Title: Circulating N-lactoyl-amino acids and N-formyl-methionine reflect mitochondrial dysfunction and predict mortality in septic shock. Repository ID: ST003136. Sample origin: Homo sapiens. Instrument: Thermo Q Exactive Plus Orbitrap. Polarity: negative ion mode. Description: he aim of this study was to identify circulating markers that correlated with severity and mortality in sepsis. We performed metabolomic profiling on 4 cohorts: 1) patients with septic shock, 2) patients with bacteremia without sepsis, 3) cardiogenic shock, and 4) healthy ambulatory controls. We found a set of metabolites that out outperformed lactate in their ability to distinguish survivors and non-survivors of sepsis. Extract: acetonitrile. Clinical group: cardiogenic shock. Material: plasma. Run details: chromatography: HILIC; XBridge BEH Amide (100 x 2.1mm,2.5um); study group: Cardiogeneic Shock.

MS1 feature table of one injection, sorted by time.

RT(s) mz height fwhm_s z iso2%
348 113.993 2.5e5 32 - -
348 746.986 2.4e5 5 - -
348 371.014 2.2e5 5 - -
349 619.020 4.0e5 15 - -
349 739.502 3.9e5 11 - -
349 727.019 3.8e5 13 - -
349 76.257 3.5e5 32 - -
349 705.986 3.4e5 7 - -
349 97.027 2.7e5 17 - -
349 891.025 2.6e5 10 - -
349 308.099 2.5e5 8 - -
349 362.982 2.4e5 15 - -
349 664.984 2.1e5 11 - -
349 741.006 2.0e5 14 - -
349 918.980 1.7e5 7 - -
349 73.002 1.5e5 6 - -
349 82.114 1.3e5 26 - -
350 116.972 8.8e5 33 - -
350 127.997 7.5e5 33 - -
350 780.000 7.4e5 8 - -
350 961.047 7.0e5 14 - -
350 70.340 6.8e5 15 - -
350 862.003 3.9e5 9 - -
350 809.022 3.6e5 13 - -
350 79.451 3.3e5 10 - -
350 944.006 3.0e5 8 - -
350 850.023 2.8e5 10 - -
350 914.987 2.7e5 11 - -
350 280.979 2.5e5 13 - -
350 780.503 2.5e5 17 - -
350 96.759 2.5e5 22 - -
350 897.508 2.2e5 31 - -
350 70.339 1.9e5 15 - -
350 920.547 1.8e5 8 - -
350 799.046 1.8e5 14 - -
350 809.524 1.6e5 11 - -
352 401.130 9.3e5 5 - -
352 82.003 8.9e5 26 - -
352 483.133 7.6e5 6 - -
352 791.982 5.8e5 10 - -
352 117.019 5.2e5 6 - -
352 822.006 5.2e5 14 - -
352 386.771 3.6e5 14 - -
352 657.499 3.5e5 14 - -
352 121.044 3.1e5 5 - -
352 387.276 2.8e5 18 - -
352 118.969 2.8e5 20 - -
352 141.964 2.2e5 16 - -
352 676.992 2.1e5 6 - -
352 884.956 2.1e5 7 - -
352 833.486 1.7e5 9 - -
352 821.504 1.7e5 14 - -
352 124.047 1.5e5 10 - -
352 123.956 1.3e5 26 - -
352 642.981 1.1e5 11 - -
353 140.999 9.0e5 8 - -
353 717.044 6.8e5 14 - -
353 305.000 4.6e5 20 - -
353 472.037 2.7e5 13 - -
353 616.020 2.1e5 30 - -
353 226.027 1.7e5 32 - -
353 756.040 1.3e5 14 - -
353 117.259 1.3e5 29 - -
353 71.159 8.0e4 16 - -
354 413.053 6.8e5 7 - -
354 798.045 6.4e5 15 - -
354 313.113 5.2e5 6 - -
354 210.050 3.6e5 6 - -
354 701.023 3.1e5 15 - -
354 661.042 3.1e5 7 - -
354 469.002 2.8e5 11 - -
354 927.970 2.2e5 30 - -
354 553.013 2.1e5 31 - -
354 962.050 2.0e5 16 - -
354 73.002 1.8e5 10 - -
355 719.083 8.9e5 7 - -
355 331.050 6.0e5 7 - -
355 141.029 5.3e5 26 - -
355 128.035 5.0e5 7 - -
355 495.057 4.4e5 8 - -
355 801.086 4.2e5 6 - -
355 577.059 3.4e5 6 - -
355 743.045 3.3e5 7 - -
356 141.007 9.2e5 15 - -
356 304.848 5.5e5 15 - -
356 838.043 3.2e5 10 - -
356 141.137 1.3e5 13 - -
357 390.034 3.7e5 14 - -
357 270.107 3.2e5 5 - -
357 258.047 2.7e5 11 - -
357 961.548 1.7e5 5 - -
357 292.003 1.4e5 9 - -
359 435.058 8.4e5 8 - -
359 350.045 5.2e5 7 - -
359 188.104 3.9e5 6 - -
359 432.048 3.5e5 7 - -
359 599.064 3.2e5 5 - -
359 318.068 2.8e5 14 - -
359 347.021 2.6e5 31 - -
359 211.030 2.6e5 8 - -
